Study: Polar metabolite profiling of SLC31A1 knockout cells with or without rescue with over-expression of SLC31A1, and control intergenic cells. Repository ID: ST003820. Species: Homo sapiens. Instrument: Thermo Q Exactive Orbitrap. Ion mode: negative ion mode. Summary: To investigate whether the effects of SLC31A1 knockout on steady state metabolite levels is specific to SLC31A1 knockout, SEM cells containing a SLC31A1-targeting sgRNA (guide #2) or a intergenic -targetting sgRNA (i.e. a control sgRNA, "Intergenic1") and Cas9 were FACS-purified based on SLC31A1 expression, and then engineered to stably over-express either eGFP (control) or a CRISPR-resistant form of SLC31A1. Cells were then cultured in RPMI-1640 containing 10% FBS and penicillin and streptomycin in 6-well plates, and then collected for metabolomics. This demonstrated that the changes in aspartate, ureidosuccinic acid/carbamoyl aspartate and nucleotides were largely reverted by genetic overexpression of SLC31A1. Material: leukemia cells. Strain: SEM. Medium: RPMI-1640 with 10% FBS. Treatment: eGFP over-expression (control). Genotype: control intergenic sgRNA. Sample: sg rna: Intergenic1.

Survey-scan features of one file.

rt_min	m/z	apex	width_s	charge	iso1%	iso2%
7.15	116.072	7.5e6	14	1	8	-
7.15	158.014	7.4e6	6	-	-	-
7.17	245.011	7.9e6	8	1	8	2
7.20	99.009	2.7e7	10	1	5	2
7.20	122.086	5.0e6	13	-	-	-
7.22	331.012	2.8e7	7	1	12	-
7.22	330.016	7.1e6	7	-	-	-
7.23	138.020	6.8e6	5	-	-	-
7.27	257.982	6.2e7	3	1	13	17
7.27	306.986	5.8e7	3	1	12	9
7.27	350.976	5.9e6	3	1	16	8
7.28	153.997	5.3e7	10	-	-	-
7.36	171.041	8.2e6	11	1	8	-
7.36	138.020	7.0e6	8	-	-	-
7.39	257.982	6.3e7	3	1	13	10
7.39	333.019	1.2e7	14	1	18	3
7.39	289.029	8.7e6	14	1	12	4
7.39	138.986	7.9e6	6	-	-	-
7.39	229.987	6.8e6	3	-	-	-
7.44	114.056	2.7e7	16	1	6	-
7.49	138.020	6.1e6	6	-	-	-
7.51	394.966	5.0e8	5	1	17	8
7.51	257.982	6.3e7	5	1	13	17
7.51	306.986	6.2e7	5	1	14	9
7.51	350.975	5.4e6	3	1	11	-
7.51	260.993	5.0e6	5	1	14	11
7.54	153.997	5.2e7	16	-	-	-
7.54	790.939	1.7e7	6	1	33	23
7.54	138.986	7.4e6	6	-	-	-
7.54	229.987	6.9e6	5	1	10	11
7.60	105.019	2.8e7	5	-	-	-
7.62	94.981	3.0e7	27	-	-	-
7.62	180.067	6.3e6	13	1	10	-
7.70	105.019	1.3e8	18	1	3	-
7.70	138.020	6.4e6	6	-	-	-
7.76	219.032	2.1e8	14	1	7	1
7.76	218.036	5.0e7	14	-	-	-
7.81	138.020	6.6e6	11	-	-	-
7.84	153.997	4.3e7	11	-	-	-
8.16	138.020	6.2e6	18	-	-	-
8.34	133.014	1.7e7	22	-	-	-
8.37	305.033	4.9e6	11	-	-	-
8.40	201.052	2.1e7	13	1	7	2
8.42	394.965	3.3e8	3	1	17	8
8.42	306.986	3.9e7	3	1	12	9
8.42	257.982	2.8e7	3	1	12	15
8.42	134.895	1.7e7	13	-	-	-
8.48	309.064	7.0e7	8	-	-	-
8.48	337.059	2.2e7	11	-	-	-
8.48	339.074	8.3e6	6	1	11	-
8.48	245.043	8.1e6	9	1	6	2
8.50	165.040	1.2e8	19	1	6	1
8.53	135.030	4.6e8	16	1	4	1
8.53	279.053	2.7e8	11	1	8	2
8.53	278.057	6.8e7	9	-	-	-
8.53	308.067	1.8e7	8	-	-	-
8.53	310.067	7.5e6	8	1	24	-
8.61	94.981	1.1e7	6	-	-	-
8.63	336.062	5.1e6	5	-	-	-
8.64	307.048	1.8e8	4	1	10	2
8.64	306.052	4.6e7	4	-	-	-
8.64	277.038	3.2e7	4	-	-	-
8.64	276.041	8.5e6	4	-	-	-
8.69	394.966	3.9e8	4	1	16	8
8.69	335.043	1.9e8	3	1	11	2
8.69	279.053	1.6e8	3	1	9	2
8.69	163.025	1.4e8	18	1	5	1
8.69	103.004	6.6e7	10	1	3	1
8.69	153.997	6.4e7	14	-	-	-
8.69	133.014	6.0e7	10	1	4	-
8.69	334.047	4.9e7	3	-	-	-
8.69	278.057	4.2e7	3	-	-	-
8.69	306.986	4.2e7	4	1	11	7
8.69	134.895	3.9e7	8	-	-	-
8.69	160.842	1.8e7	19	-	-	-
8.69	201.052	1.8e7	6	1	8	-
8.69	239.004	1.7e7	5	1	2	3
8.69	96.970	1.6e7	11	-	-	-
8.69	249.042	1.6e7	3	-	-	-
8.69	305.033	1.5e7	3	1	11	-
8.69	136.033	1.5e7	6	-	-	-
8.69	136.892	1.2e7	10	-	-	-
8.69	199.805	7.8e6	10	-	-	-
8.69	98.967	7.6e6	32	-	-	-
8.69	141.031	7.4e6	8	-	-	-
8.69	790.939	5.1e6	8	-	-	-
8.69	269.014	5.1e6	5	-	-	-
8.72	145.014	5.6e7	11	1	5	-
8.72	190.036	4.5e7	11	-	-	-
8.72	266.999	1.1e7	6	1	5	4
8.72	129.019	1.0e7	5	-	-	-
8.72	236.988	7.1e6	8	-	-	-
8.72	344.976	6.7e6	5	1	13	6
8.72	229.977	5.9e6	8	1	8	-
8.72	316.981	5.6e6	5	1	11	4
8.72	88.041	5.5e6	11	-	-	-
8.72	213.982	5.1e6	19	-	-	-
8.72	88.004	4.9e6	11	-	-	-
8.77	208.935	1.9e7	16	-	-	-
8.77	210.932	8.0e6	16	-	-	-
8.77	232.925	6.5e6	10	-	-	-
8.77	286.912	6.2e6	10	-	-	-
8.82	394.966	4.4e8	3	1	16	8
8.82	335.043	5.6e7	3	1	12	3
8.82	306.986	4.8e7	3	1	11	9
8.82	307.048	2.4e7	3	1	9	-
8.82	279.053	1.5e7	3	1	9	-
8.82	334.047	1.4e7	3	-	-	-
8.82	363.038	1.2e7	3	1	12	-
8.82	239.004	1.1e7	3	-	-	-
8.82	277.037	7.7e6	3	-	-	-
8.82	362.994	6.3e6	3	1	14	73
8.82	249.043	5.9e6	5	-	-	-
8.82	105.019	5.9e6	45	-	-	-
8.82	306.052	5.7e6	3	-	-	-
8.82	275.014	4.9e6	3	1	11	-
8.84	371.020	7.4e6	10	-	-	-
8.85	154.062	2.0e7	6	1	7	-
8.85	92.928	1.2e7	16	-	-	-
8.88	335.043	4.4e7	3	1	10	-
8.88	87.009	3.0e7	6	1	11	-
8.88	215.033	2.6e7	14	-	-	-
8.88	118.051	1.7e7	8	1	3	-
8.88	163.074	1.6e7	8	-	-	-
8.88	307.048	1.5e7	3	-	-	-
8.88	182.010	1.4e7	207	-	-	-
8.88	363.038	1.3e7	3	1	13	-
8.88	334.047	1.1e7	3	-	-	-
8.88	279.053	9.5e6	3	-	-	-
8.88	217.030	9.4e6	16	-	-	-
8.88	94.925	8.9e6	16	-	-	-
8.88	308.099	7.8e6	9	-	-	-
8.88	138.020	6.5e6	85	-	-	-
8.88	351.038	5.8e6	4	1	10	11
8.88	362.994	5.1e6	3	-	-	-
8.89	242.080	1.4e7	13	-	-	-
8.90	331.072	1.5e8	5	1	11	4
8.90	129.019	7.1e7	11	1	5	-
8.90	161.009	6.9e7	11	1	5	-
8.90	255.992	4.1e7	8	1	9	4
8.90	231.062	3.3e7	3	1	9	1
8.90	191.020	2.7e7	10	1	8	-
8.90	195.051	2.3e7	14	-	-	-
8.90	272.089	1.7e7	5	1	11	-
8.90	99.009	1.7e7	10	-	-	-
8.90	269.014	1.3e7	4	1	4	1
8.90	292.073	1.2e7	13	1	10	32
8.90	89.025	1.0e7	11	-	-	-
8.90	334.076	8.3e6	6	1	11	8
8.90	71.014	7.3e6	10	-	-	-
8.90	117.019	7.1e6	11	-	-	-
8.90	379.033	7.1e6	3	1	13	-
8.90	130.051	6.5e6	6	-	-	-
8.90	291.969	4.9e6	5	1	10	32
8.98	165.040	3.1e8	13	1	6	1
8.98	394.966	2.4e8	3	1	16	8
8.98	339.074	2.3e8	8	1	11	2
8.98	168.012	9.0e7	11	1	8	4
8.98	338.078	5.6e7	8	-	-	-
8.98	134.895	4.5e7	5	-	-	-
8.98	353.054	3.4e7	11	1	11	3
8.98	306.986	2.4e7	3	1	12	8
8.98	335.043	2.0e7	10	-	-	-
8.98	96.970	1.9e7	22	-	-	-
8.98	365.054	1.7e7	5	1	14	-
8.98	337.059	1.5e7	6	1	9	8
8.98	136.892	1.5e7	5	-	-	-
8.98	309.064	1.2e7	3	1	11	2
8.98	212.002	9.1e6	13	1	7	-
8.98	352.057	8.1e6	10	-	-	-
8.98	334.047	5.3e6	5	-	-	-
8.98	135.895	4.9e6	5	-	-	-
9.00	369.085	1.3e7	7	1	11	4
9.01	197.808	1.9e7	10	1	2	47
9.01	195.811	1.4e7	10	-	-	-
9.06	134.895	1.6e7	6	-	-	-
9.17	94.981	3.0e7	16	-	-	-
9.30	171.041	5.0e6	13	1	6	-
9.33	145.062	3.3e7	13	1	6	-
9.41	394.966	1.3e8	3	1	16	8
9.41	153.997	3.6e7	16	-	-	-
9.41	306.986	1.4e7	3	-	-	-
9.41	217.035	8.9e6	14	1	10	-
9.41	257.982	5.4e6	3	1	13	23
9.43	124.007	5.1e7	11	1	2	4
9.46	456.087	5.8e6	13	1	14	-
9.49	188.057	1.4e7	14	1	7	-
9.49	194.906	5.7e6	6	-	-	-
9.68	182.010	1.1e7	24	-	-	-
9.68	194.906	5.2e6	8	-	-	-
9.78	214.049	1.4e7	10	1	5	4
9.78	104.035	5.3e6	8	1	3	-
9.78	74.025	5.3e6	13	-	-	-
9.81	174.041	1.5e8	14	1	7	1
9.81	153.997	4.9e7	22	-	-	-
9.81	94.981	2.4e7	11	-	-	-
9.81	102.056	1.5e7	6	-	-	-
9.81	130.051	9.0e6	14	1	4	-
9.84	146.046	2.6e8	14	1	6	1
9.84	96.970	2.2e7	16	-	-	-
